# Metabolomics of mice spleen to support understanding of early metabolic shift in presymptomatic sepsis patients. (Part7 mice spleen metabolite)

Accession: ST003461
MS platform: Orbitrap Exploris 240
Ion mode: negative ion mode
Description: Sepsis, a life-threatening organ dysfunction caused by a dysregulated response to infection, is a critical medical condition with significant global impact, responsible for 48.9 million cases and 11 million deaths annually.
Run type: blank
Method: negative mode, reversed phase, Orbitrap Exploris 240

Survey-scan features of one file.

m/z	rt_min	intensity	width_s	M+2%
174.952	9.04	2.5e4	3	-
102.934	9.05	7.5e4	6	-
238.858	9.05	5.2e4	70	-
417.849	9.05	3.8e4	26	-
343.893	9.05	3.3e4	20	-
274.960	9.05	3.2e4	7	-
400.069	9.06	6.1e4	3	-
431.107	9.06	5.3e4	3	-
390.872	9.06	4.0e4	10	-
766.695	9.06	3.1e4	7	-
687.756	9.06	2.8e4	8	-
438.178	9.07	6.5e4	3	-
489.175	9.07	5.6e4	3	-
421.188	9.07	5.2e4	3	-
492.167	9.07	4.2e4	3	-
505.245	9.07	3.9e4	4	-
498.104	9.07	3.8e4	10	-
130.875	9.07	3.4e4	8	-
119.033	9.07	3.4e4	5	-
204.897	9.07	3.1e4	22	-
276.896	9.07	2.7e4	6	-
455.188	9.09	6.5e4	10	-
738.022	9.09	6.1e4	4	-
417.208	9.09	5.8e4	6	-
383.221	9.09	5.7e4	3	-
490.169	9.09	5.0e4	4	-
508.085	9.09	4.8e4	3	-
510.083	9.09	4.7e4	3	-
508.135	9.09	4.2e4	3	-
189.940	9.09	3.6e4	22	-
407.879	9.09	3.5e4	6	-
484.135	9.09	3.4e4	5	-
149.004	9.09	3.4e4	26	-
152.978	9.09	3.4e4	14	-
275.879	9.09	2.8e4	5	-
187.889	9.09	2.8e4	4	-
166.994	9.09	2.7e4	7	-
134.988	9.09	2.4e4	5	-
593.100	9.10	5.9e4	4	-
434.136	9.10	5.6e4	4	-
550.125	9.10	5.4e4	4	-
480.140	9.10	5.0e4	5	-
324.908	9.10	4.4e4	12	-
463.151	9.10	3.3e4	3	-
518.830	9.10	2.9e4	11	-
404.955	9.10	2.8e4	10	-
256.921	9.11	3.3e4	7	-
200.859	9.12	3.1e4	8	-
256.868	9.13	3.8e4	31	-
233.890	9.13	3.5e4	9	-
464.879	9.13	3.0e4	12	-
532.220	9.14	7.0e4	3	-
542.249	9.14	6.5e4	3	-
524.775	9.14	5.1e4	23	-
672.780	9.14	4.2e4	34	-
251.938	9.14	3.5e4	20	-
522.192	9.14	3.4e4	3	-
690.749	9.14	3.3e4	18	-
530.792	9.15	4.3e4	16	-
790.695	9.15	3.1e4	3	-
231.871	9.16	4.7e4	61	-
624.707	9.16	4.4e4	41	-
348.839	9.16	4.2e4	7	-
204.974	9.16	3.6e4	4	-
483.792	9.16	3.4e4	11	-
141.868	9.16	2.8e4	16	-
318.872	9.16	2.6e4	8	-
314.848	9.17	5.2e4	15	-
406.122	9.17	5.0e4	9	-
557.871	9.17	3.4e4	7	-
102.934	9.18	7.3e4	9	-
274.960	9.18	3.5e4	17	-
271.228	9.18	3.4e4	9	-
218.952	9.18	2.7e4	8	-
557.202	9.19	8.5e4	4	-
567.157	9.19	7.0e4	3	-
635.145	9.19	4.4e4	3	-
223.951	9.19	3.8e4	4	-
271.874	9.19	3.5e4	5	-
87.925	9.19	3.4e4	27	-
132.923	9.19	3.3e4	3	-
156.895	9.19	2.8e4	3	-
203.074	9.19	2.4e4	5	-
219.845	9.21	5.5e4	179	-
224.909	9.21	5.2e4	130	-
305.860	9.21	4.7e4	24	-
416.150	9.21	4.3e4	5	-
187.889	9.21	3.5e4	4	-
306.859	9.21	3.3e4	21	-
209.929	9.21	3.0e4	8	-
222.901	9.22	5.4e4	10	-
294.880	9.22	4.7e4	154	-
452.923	9.22	4.1e4	25	-
355.849	9.22	3.5e4	8	-
365.884	9.22	3.3e4	4	-
173.876	9.22	3.0e4	11	-
488.808	9.22	2.8e4	11	-
182.902	9.22	2.6e4	7	-
678.797	9.22	2.6e4	5	-
466.797	9.22	2.5e4	7	-
576.862	9.23	4.0e4	24	-
187.098	9.24	3.8e4	8	-
305.870	9.24	3.4e4	34	-
690.694	9.24	2.4e4	5	-
159.887	9.25	3.9e4	22	-
490.132	9.26	5.1e4	3	-
701.960	9.26	4.6e4	3	-
398.887	9.26	3.3e4	34	-
541.824	9.26	3.1e4	4	-
171.947	9.26	2.9e4	11	-
214.926	9.26	2.8e4	10	-
480.103	9.27	9.4e4	4	-
699.962	9.27	9.4e4	4	-
510.133	9.27	8.7e4	5	-
431.107	9.27	8.6e4	4	-
470.075	9.27	8.5e4	3	-
402.066	9.27	7.9e4	3	-
434.049	9.27	7.3e4	3	-
520.162	9.27	7.2e4	6	-
564.060	9.27	6.7e4	3	-
423.075	9.27	6.3e4	4	-
472.071	9.27	5.6e4	4	-
131.944	9.27	3.8e4	7	-
538.801	9.27	3.3e4	8	-
418.846	9.27	3.0e4	8	-
187.936	9.27	2.5e4	3	-
102.934	9.28	8.8e4	5	-
112.988	9.28	5.6e4	11	-
260.917	9.28	5.0e4	78	-
290.890	9.28	3.4e4	16	-
221.842	9.28	3.3e4	20	-
126.905	9.28	3.1e4	17	-
481.793	9.28	2.9e4	11	-
134.914	9.28	2.7e4	7	-
179.903	9.28	2.6e4	11	-
482.811	9.28	2.3e4	11	-
860.678	9.29	3.7e4	7	-
178.961	9.29	3.1e4	5	-
318.798	9.30	4.9e4	112	-
654.806	9.30	4.4e4	13	-
363.882	9.30	4.4e4	6	-
518.831	9.30	3.7e4	11	-
407.879	9.30	3.6e4	11	-
355.850	9.30	3.4e4	12	-
250.145	9.32	8.8e4	3	-
619.767	9.32	5.3e4	65	-
309.174	9.32	2.9e4	13	-
371.292	9.33	8.3e4	3	-
426.829	9.33	3.7e4	33	-
557.871	9.33	3.4e4	7	-
477.779	9.33	3.4e4	4	-
176.949	9.33	3.0e4	11	-
466.834	9.33	2.5e4	5	-
464.803	9.34	4.9e4	76	-
576.862	9.34	3.5e4	8	-
451.808	9.34	3.2e4	18	-
241.914	9.35	6.2e4	40	-
223.951	9.35	4.4e4	11	-
266.896	9.35	4.2e4	41	-
539.825	9.35	3.5e4	11	-
306.908	9.35	3.0e4	11	-
710.725	9.35	2.5e4	7	-
257.919	9.36	4.3e4	22	-
348.839	9.36	3.6e4	6	-
141.868	9.36	3.6e4	10	-
678.797	9.36	3.3e4	3	-
132.923	9.36	3.1e4	8	-
159.887	9.37	3.1e4	3	-
602.765	9.37	2.8e4	19	-
333.865	9.37	2.8e4	7	-
728.811	9.37	2.5e4	6	-
191.932	9.38	5.6e4	12	-
309.857	9.38	4.7e4	102	-
744.785	9.38	3.8e4	12	-
216.870	9.38	3.3e4	20	-
327.906	9.38	3.1e4	5	-
527.808	9.38	3.0e4	14	-
209.928	9.38	2.7e4	7	-
598.854	9.39	4.5e4	33	-
208.977	9.40	3.1e4	7	-
114.949	9.41	3.4e4	7	-
187.873	9.41	2.5e4	9	-
157.863	9.41	2.4e4	3	-
378.157	9.42	7.7e4	4	-
406.862	9.42	4.1e4	39	-
790.697	9.42	2.9e4	9	-
361.167	9.44	8.1e4	4	-
482.166	9.44	7.7e4	10	-
222.841	9.44	3.9e4	6	-
146.884	9.44	3.8e4	18	-
271.874	9.44	3.7e4	28	-
407.879	9.44	3.3e4	14	-
132.923	9.44	2.9e4	4	-
492.195	9.45	7.1e4	9	-
675.078	9.45	5.5e4	9	-
484.163	9.45	4.9e4	11	-
228.897	9.45	3.5e4	19	-
455.142	9.45	2.9e4	5	-
488.808	9.45	2.8e4	6	-
187.097	9.45	2.7e4	6	-
539.103	9.46	9.0e4	8	-
607.090	9.46	8.5e4	5	-
270.971	9.46	4.7e4	74	-
384.874	9.46	4.6e4	18	-
512.118	9.46	4.4e4	3	-
502.134	9.46	4.4e4	5	-
83.931	9.46	3.9e4	7	-
173.876	9.46	3.6e4	8	-
156.895	9.46	3.0e4	18	-
187.936	9.46	2.6e4	16	-
685.033	9.46	2.5e4	3	-
305.861	9.47	5.7e4	43	-
666.060	9.47	5.5e4	3	-
793.690	9.47	4.8e4	50	-
529.147	9.47	4.6e4	7	-
617.046	9.47	4.4e4	5	-
463.890	9.47	4.2e4	27	-
519.778	9.47	4.2e4	43	-
256.868	9.47	3.9e4	20	-
556.720	9.47	3.6e4	8	-
89.941	9.47	3.6e4	30	-
538.801	9.47	3.5e4	5	-
319.890	9.47	3.1e4	15	-
403.849	9.47	3.0e4	5	-
175.962	9.48	5.9e4	32	-
203.074	9.48	3.7e4	6	-
147.935	9.48	3.6e4	8	-
218.952	9.48	3.5e4	30	-
274.960	9.48	3.5e4	4	-
466.796	9.48	2.2e4	3	-
348.839	9.49	3.7e4	7	-
344.864	9.49	3.4e4	10	-
159.887	9.49	3.2e4	20	-
321.872	9.49	2.7e4	6	-
464.164	9.50	3.4e4	13	-
136.906	9.50	2.7e4	37	-
158.939	9.51	5.6e4	35	-
223.951	9.51	3.8e4	11	-
330.899	9.51	3.7e4	34	-
176.949	9.51	3.3e4	20	-
251.915	9.51	3.2e4	3	-
541.824	9.52	4.6e4	29	-
690.750	9.52	3.6e4	14	-
579.814	9.52	3.3e4	6	-
314.848	9.52	3.0e4	6	-
608.734	9.52	2.4e4	5	-
191.932	9.54	5.0e4	27	-
309.174	9.54	3.2e4	9	-
535.807	9.54	2.9e4	4	-
204.897	9.55	3.3e4	9	-
102.934	9.56	7.4e4	11	-
117.000	9.56	3.4e4	21	-
221.842	9.56	3.4e4	14	-
147.939	9.56	3.4e4	22	-
236.920	9.56	3.1e4	15	-
208.977	9.56	2.3e4	6	-
294.954	9.57	5.3e4	78	-
669.749	9.57	4.6e4	103	-
100.953	9.57	3.7e4	9	-
320.834	9.57	3.6e4	20	-
184.890	9.57	3.5e4	43	-
119.033	9.57	3.3e4	18	-
744.785	9.57	3.2e4	18	-
174.952	9.57	3.0e4	14	-
666.060	9.58	4.9e4	6	-
145.924	9.58	3.1e4	5	-
204.974	9.58	3.1e4	28	-
515.824	9.58	3.0e4	5	-
450.842	9.58	2.6e4	9	-
661.384	9.59	7.4e4	4	-
186.934	9.59	3.6e4	28	-
466.796	9.59	2.9e4	4	-
246.908	9.59	2.8e4	5	-
214.880	9.60	3.2e4	21	-
187.098	9.60	2.7e4	13	-
256.921	9.60	2.7e4	5	-
285.853	9.61	4.8e4	24	-
474.192	9.61	4.7e4	25	-
131.944	9.61	3.6e4	7	-
171.947	9.61	3.6e4	15	-
218.868	9.61	3.5e4	6	-
539.825	9.61	3.3e4	23	-
173.876	9.61	3.2e4	14	-
312.837	9.61	3.1e4	9	-
186.853	9.61	3.0e4	10	-
260.902	9.61	2.9e4	6	-
705.411	9.62	6.9e4	4	-
162.934	9.62	4.2e4	5	-
159.008	9.62	3.6e4	7	-
276.896	9.62	3.5e4	14	-
557.871	9.62	3.5e4	18	-
394.175	9.62	3.2e4	3	-
556.720	9.62	3.1e4	6	-
147.935	9.62	3.1e4	5	-
102.934	9.63	9.0e4	4	-
274.960	9.63	3.5e4	31	-
306.859	9.63	3.4e4	5	-
494.816	9.63	2.8e4	8	-
262.858	9.63	2.5e4	17	-
517.779	9.64	4.1e4	25	-
538.801	9.64	3.6e4	12	-
451.808	9.64	3.5e4	13	-
202.929	9.64	3.2e4	4	-
617.768	9.66	4.5e4	36	-
507.876	9.66	4.0e4	22	-
75.009	9.66	2.3e4	6	-
405.849	9.66	2.2e4	5	-
747.692	9.67	5.8e4	83	-
390.873	9.67	3.9e4	31	-
187.873	9.67	2.2e4	4	-
216.870	9.68	4.0e4	16	-
384.874	9.68	3.6e4	8	-
290.890	9.68	3.2e4	11	-
157.863	9.68	3.2e4	13	-
165.894	9.68	2.8e4	4	-
324.908	9.69	3.6e4	40	-
214.926	9.69	3.1e4	11	-
606.735	9.70	2.3e4	5	-
666.766	9.70	2.3e4	4	-
191.946	9.71	3.6e4	24	-
538.826	9.71	3.1e4	10	-
147.942	9.72	3.4e4	28	-
124.891	9.72	3.4e4	20	-
748.725	9.72	3.4e4	3	-
477.778	9.72	3.3e4	7	-
363.883	9.72	2.9e4	6	-
228.897	9.72	2.4e4	10	-
236.879	9.72	2.3e4	7	-
452.923	9.73	5.2e4	44	-
344.864	9.73	3.5e4	9	-
305.910	9.73	3.2e4	9	-
679.705	9.73	2.8e4	9	-
248.922	9.74	3.4e4	5	-
202.929	9.74	3.1e4	8	-
114.949	9.74	3.0e4	9	-
328.891	9.74	2.6e4	7	-
450.841	9.74	2.4e4	6	-
256.955	9.74	2.4e4	7	-
602.765	9.75	3.2e4	10	-
256.921	9.75	2.7e4	7	-
102.934	9.77	7.1e4	4	-
394.817	9.77	3.6e4	20	-
690.749	9.77	3.4e4	22	-
372.900	9.77	3.2e4	7	-
251.915	9.78	2.5e4	12	-
119.033	9.79	3.6e4	13	-
451.808	9.79	3.0e4	13	-
576.863	9.80	3.9e4	28	-
292.883	9.80	3.5e4	13	-
579.812	9.80	3.4e4	7	-
276.896	9.80	3.2e4	5	-
132.923	9.80	3.1e4	16	-
766.695	9.80	2.9e4	16	-
186.853	9.80	2.8e4	5	-
261.881	9.80	2.5e4	7	-
154.974	9.80	2.2e4	5	-
556.720	9.81	4.5e4	112	-
557.813	9.81	3.7e4	6	-
611.717	9.81	2.8e4	9	-
365.884	9.82	3.6e4	15	-
790.696	9.82	3.3e4	20	-
156.895	9.82	3.1e4	14	-
211.925	9.82	2.5e4	8	-
562.778	9.82	2.4e4	5	-
105.017	9.83	2.9e4	5	-
174.865	9.83	2.8e4	3	-
463.890	9.84	3.5e4	9	-
314.849	9.84	3.2e4	7	-
306.859	9.84	3.1e4	7	-
377.891	9.84	2.4e4	6	-
750.726	9.84	2.3e4	4	-
288.937	9.85	4.6e4	34	-
402.851	9.85	3.1e4	9	-
535.807	9.85	3.0e4	12	-
408.843	9.85	3.0e4	6	-
764.694	9.85	2.9e4	4	-
204.897	9.85	2.8e4	6	-
319.889	9.85	2.5e4	4	-
289.895	9.86	4.7e4	72	-
171.947	9.86	3.7e4	7	-
221.842	9.86	3.1e4	18	-
756.740	9.86	2.7e4	10	-
392.894	9.87	3.9e4	11	-
398.887	9.87	3.6e4	24	-
466.796	9.87	3.2e4	14	-
488.778	9.87	3.0e4	22	-
778.711	9.87	2.9e4	8	-
89.941	9.89	3.7e4	13	-
148.939	9.89	3.3e4	6	-
588.818	9.89	3.2e4	9	-
328.891	9.89	3.0e4	20	-
337.875	9.89	2.5e4	7	-
266.896	9.90	3.8e4	10	-
679.705	9.90	3.2e4	11	-
579.813	9.90	3.1e4	13	-
135.905	9.90	3.0e4	5	-
538.800	9.90	3.0e4	4	-
159.887	9.90	2.8e4	8	-
236.920	9.90	2.6e4	5	-
130.939	9.90	2.5e4	16	-
